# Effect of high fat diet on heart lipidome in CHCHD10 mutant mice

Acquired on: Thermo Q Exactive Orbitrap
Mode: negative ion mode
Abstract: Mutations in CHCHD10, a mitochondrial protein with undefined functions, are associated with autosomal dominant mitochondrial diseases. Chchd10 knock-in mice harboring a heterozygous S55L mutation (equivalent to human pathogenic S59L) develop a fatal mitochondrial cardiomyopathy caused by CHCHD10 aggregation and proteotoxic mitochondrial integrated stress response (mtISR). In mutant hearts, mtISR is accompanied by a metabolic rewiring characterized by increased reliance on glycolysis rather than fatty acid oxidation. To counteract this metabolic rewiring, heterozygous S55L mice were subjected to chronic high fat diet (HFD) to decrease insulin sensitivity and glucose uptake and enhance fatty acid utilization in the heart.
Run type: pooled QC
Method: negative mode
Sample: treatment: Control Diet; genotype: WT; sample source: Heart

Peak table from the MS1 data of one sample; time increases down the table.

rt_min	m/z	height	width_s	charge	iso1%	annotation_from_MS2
1.98	308.0324	1.9e6	9	1	6
1.98	509.0260	1.9e6	9	1	12
1.98	293.0424	1.7e6	8	-	-
1.98	277.0586	1.6e6	8	-	-
1.98	507.9067	1.6e6	6	-	-
1.98	215.0327	1.5e6	8	-	-
1.98	580.9712	1.5e6	6	-	-
1.98	207.9686	1.4e6	8	-	-
1.98	418.0006	1.3e6	8	-	-
1.98	523.8809	1.1e6	6	1	25
1.98	510.0099	1.1e6	11	-	-
1.98	330.9983	1.1e6	8	-	-
1.98	360.9105	1.0e6	6	-	-
1.98	466.1234	9.9e5	8	1	12
1.98	344.9363	9.8e5	6	-	-
1.98	275.9559	9.8e5	6	-	-
1.98	517.9363	9.8e5	6	-	-
1.98	346.9721	9.7e5	8	-	-
1.98	543.0616	9.4e5	6	-	-
1.98	614.9163	9.4e5	6	-	-
2.00	267.0734	2.7e7	9	1	10
2.00	249.0219	7.2e6	6	1	5
2.00	392.0881	4.0e6	8	1	13
2.00	537.0070	3.6e6	6	1	9
2.00	574.9629	3.4e6	6	1	14
2.00	381.0662	3.3e6	6	-	-
2.00	471.0701	2.7e6	9	1	16
2.00	430.0437	2.5e6	8	1	13
2.00	472.0542	1.9e6	11	1	13
2.00	499.0512	1.6e6	6	-	-
2.00	303.0500	1.3e6	6	1	17
2.00	414.0697	1.1e6	8	-	-
2.00	521.0332	1.1e6	6	-	-
2.00	293.0492	9.9e5	8	-	-
2.03	380.0821	9.5e6	8	1	12
2.03	368.0766	6.9e6	8	1	11
2.03	357.0550	6.8e6	8	1	12
2.03	302.0660	5.9e6	9	1	11
2.03	391.1041	3.7e6	8	1	12
2.03	279.0387	2.6e6	9	-	-
2.03	243.0620	2.0e6	11	1	11
2.05	312.0949	8.9e6	9	1	11	C11H14N5O6-
2.05	305.0124	2.5e6	6	1	8
2.05	226.9963	1.4e6	8	1	9
2.05	266.0894	1.2e6	9	-	-
2.08	356.1211	3.2e6	9	1	14
2.10	218.1032	3.2e6	8	1	7	pantothenic acid, C9H17NO5 [M-H]-
2.10	251.9948	1.3e6	8	1	5
2.13	217.0118	1.1e6	6	1	8
2.17	243.9678	9.2e6	15	1	9
2.59	242.1764	1.4e6	8	1	14	C13H24NO3-
3.30	374.2450	2.2e6	8	-	-
3.30	420.2508	1.5e6	8	1	24
3.44	329.0473	9.6e5	7	1	11
3.91	297.1533	1.0e6	15	-	-
4.29	568.2685	2.2e6	8	1	32
4.44	619.2888	1.7e7	8	1	32	LPI 20:4, C29H49O12P [M-H]-
4.49	311.1687	3.6e6	12	1	18
4.54	595.2892	1.9e6	8	1	31	LPI 18:2, C27H49O12P [M-H]-
4.99	507.2723	2.3e6	7	1	28
5.01	612.3303	7.1e7	7	1	35	LPC 22:6, C30H50NO7P [M+HCOO]-
5.01	621.3040	2.0e6	7	1	37	LPI 20:3, C29H51O12P [M-H]-
5.01	1179.6621	1.8e6	7	1	68
5.01	552.3087	1.6e6	8	1	28
5.01	602.3018	1.5e6	8	1	35
5.02	680.3177	2.2e6	9	1	37	C32H52NNaO11P-
5.02	629.3202	1.5e6	9	1	30
5.02	664.3021	1.4e6	9	1	36
5.05	758.2604	1.2e6	4	1	40
5.13	325.1840	4.1e6	21	1	20
5.21	507.2721	2.4e6	7	1	27
5.22	1091.6100	9.9e5	7	1	63
5.24	524.2776	8.6e7	7	1	31
5.24	588.3302	3.0e7	8	1	33	LPC 20:4, C28H50NO7P [M+HCOO]-
5.24	1049.5635	2.7e6	7	1	62
5.24	1067.6099	2.0e6	7	1	65
5.25	624.2027	1.7e6	7	1	37
5.26	592.2653	1.8e6	10	1	38
5.28	538.3145	2.8e6	12	1	31
5.36	564.3301	2.1e7	7	1	30	LPC 18:2, C26H50NO7P [M+HCOO]-
5.39	614.3461	3.8e6	6	1	33	LPC 22:5, C30H52NO7P [M+HCOO]-
5.44	500.2780	2.1e7	7	1	28
5.44	450.2624	1.1e6	7	1	22	LPE 16:1, C21H42NO7P [M-H]-
5.45	552.2728	3.3e6	7	1	33
5.54	571.2883	2.1e6	7	1	30	LPI 16:0, C25H49O12P [M-H]-
5.56	476.2778	4.3e6	6	1	27
5.56	319.2275	3.1e6	6	1	25	C20H31O3-
5.57	564.3302	2.8e7	7	1	30	LPC 18:2, C26H50NO7P [M+HCOO]-
5.57	632.3178	1.4e6	7	1	33	C28H52NNaO11P-
5.57	504.3093	1.0e6	7	1	26	C25H47NO7P-
5.58	526.2939	1.8e6	6	1	28
5.58	581.3204	1.0e6	7	1	26
5.65	339.1995	3.6e6	12	-	-
5.68	590.3463	2.6e6	6	1	30	C29H53NO9P-
5.69	597.3043	2.8e6	7	1	30	LPI 18:1, C27H51O12P [M-H]-
5.70	614.3460	8.1e6	6	1	33	LPC 22:5, C30H52NO7P [M+HCOO]-
5.73	476.2779	6.2e6	7	1	26
5.73	509.2879	4.9e6	7	1	28
5.79	483.2726	1.6e7	6	1	25
5.89	526.2936	1.1e7	6	1	32
5.94	540.3305	9.9e6	7	1	28
6.01	616.3620	1.2e6	7	1	35
6.07	573.3897	1.2e6	7	1	31
6.09	566.3459	2.5e7	8	1	31
6.09	634.3336	1.5e6	6	1	34
6.09	583.3361	9.5e5	6	1	29
6.15	1061.6785	1.6e6	6	1	59
6.15	460.2830	1.3e6	6	1	24
6.15	452.2780	1.1e6	7	1	26
6.18	540.3303	1.6e8	8	1	29
6.18	1035.6627	8.9e6	7	1	53
6.18	1103.6495	1.4e6	8	1	67
6.19	480.3092	6.3e6	8	1	27	C23H47NO7P-
6.19	530.3014	2.6e6	9	1	27
6.19	1530.9933	1.3e6	6	1	82
6.20	608.3179	3.8e6	11	1	32
6.20	592.3026	1.0e6	10	-	-
6.21	557.3202	2.6e6	10	1	31
6.21	528.3096	1.4e6	7	1	29
6.24	269.2121	1.0e6	8	1	19
6.27	1068.7222	9.9e5	5	1	58
6.30	573.3897	2.7e7	8	1	28
6.30	485.3374	3.8e6	8	1	27
6.30	641.3774	1.2e6	8	1	30
6.32	478.2935	1.8e6	7	1	28	LPE 18:1, C23H46NO7P [M-H]-
6.32	572.3835	1.6e6	8	-	-
6.33	566.3459	3.2e7	8	1	32	LPC 18:1, C26H52NO7P [M+HCOO]-
6.33	506.3245	9.8e5	8	1	31
6.34	634.3335	1.5e6	9	1	34	C28H54NNaO11P-
6.36	973.6261	1.0e6	6	1	56
6.39	452.2781	2.3e7	7	1	24
6.40	619.3186	1.3e6	10	1	35
6.41	520.2653	1.3e6	7	1	23
6.51	553.3249	1.7e6	8	1	24
6.52	485.3373	3.3e7	7	1	25
6.52	971.6827	9.4e5	6	1	52
6.53	484.3312	1.9e6	7	-	-
6.55	964.6378	1.5e6	6	1	49
6.56	478.2936	2.9e7	8	1	25
6.56	546.2810	1.6e6	9	1	29	C24H46NNaO9P-
6.60	599.3199	3.6e7	7	1	31
6.60	524.3353	6.6e6	7	1	28	C25H51NO8P-
6.60	667.3076	1.3e6	8	1	30
6.69	524.2994	2.1e6	9	1	26	C24H47NO9P-
6.74	390.2684	9.7e5	7	1	25
6.78	554.3463	1.6e6	7	1	28
6.78	621.3346	1.1e6	10	1	48
6.90	511.3038	3.7e6	7	1	28
6.91	436.2831	1.5e7	7	1	24	C21H43NO6P-
6.92	504.2709	1.2e6	8	1	28
7.07	462.2992	7.7e6	7	1	26	C23H45NO6P-
7.18	568.3623	2.4e6	8	1	30
7.45	297.2432	1.8e6	8	1	23	C18H33O3-
7.46	585.3516	2.7e6	13	-	-
7.48	568.3616	1.2e8	9	1	30
7.48	1092.7284	3.8e6	8	-	-
7.48	558.3329	2.3e6	11	1	38
7.50	1091.7250	6.8e6	7	-	-
7.50	508.3402	4.3e6	9	1	27	C25H51NO7P-
7.50	480.3092	2.5e6	8	1	28
7.50	1093.7317	1.5e6	8	1	25
7.51	1159.7124	1.5e6	10	1	65
7.52	636.3491	4.6e6	13	1	35
7.52	620.3337	1.0e6	13	-	-
7.58	594.3775	1.0e6	8	1	31	LPC 20:1, C28H56NO7P [M+HCOO]-
7.63	485.0686	3.0e6	8	1	24
7.63	557.1082	1.5e6	8	1	34
7.79	480.3092	9.6e7	9	1	26
7.79	548.2967	4.7e6	11	-	-
7.79	983.6080	2.5e6	9	-	-
7.79	580.2344	1.2e6	9	1	38
7.81	961.6261	7.2e6	7	1	56	C46H95N2O14P2-
7.82	565.2875	1.6e6	12	1	32
7.82	984.6112	1.5e6	8	1	33
7.83	549.3002	1.2e6	11	1	21
7.83	963.6326	1.2e6	7	-	-
7.84	616.2842	9.7e5	13	1	31
7.96	327.2329	4.4e6	7	1	25	FA 22:6, C22H32O2 [M-H]-
8.42	303.2330	3.6e6	9	1	23	C20H32O2 [M-H]-
8.50	464.3145	9.1e6	8	1	26
8.50	532.3021	9.7e5	9	1	29
8.78	379.1582	1.3e6	9	1	19
8.79	398.1321	1.0e6	10	1	26
8.80	279.2329	1.1e6	9	1	20
9.22	923.5066	1.3e6	10	1	53	C45H81O15P2-
9.29	465.3042	8.3e6	8	1	31
9.51	923.5066	3.1e6	9	1	51	C45H81O15P2-
9.80	923.5062	4.9e6	9	1	51	C45H81O15P2-
9.80	945.4878	9.5e5	10	-	-	C45H80NaO15P2-
10.40	381.1738	9.6e5	10	1	24
10.43	281.2486	9.8e5	11	1	20
11.46	923.5064	1.9e6	10	1	49
11.97	854.4982	1.2e6	10	-	-
11.99	604.4619	1.1e6	9	1	37
12.56	830.4985	1.9e6	11	1	56	PS 40:8, C46H74NO10P [M-H]-
12.75	881.5190	1.5e6	10	-	-	PI 38:6, C47H79O13P [M-H]-
13.04	922.5609	1.9e6	10	1	63	PC 44:12, C52H80NO8P [M+HCOO]-
13.05	819.5187	1.3e6	10	-	-	PG 40:7, C46H77O10P [M-H]-
13.24	848.5452	1.2e6	12	1	53	PC 38:7, C46H78NO8P [M+HCOO]-
13.39	784.4927	1.4e6	12	1	50	PE 40:9, C45H72NO8P [M-H]-
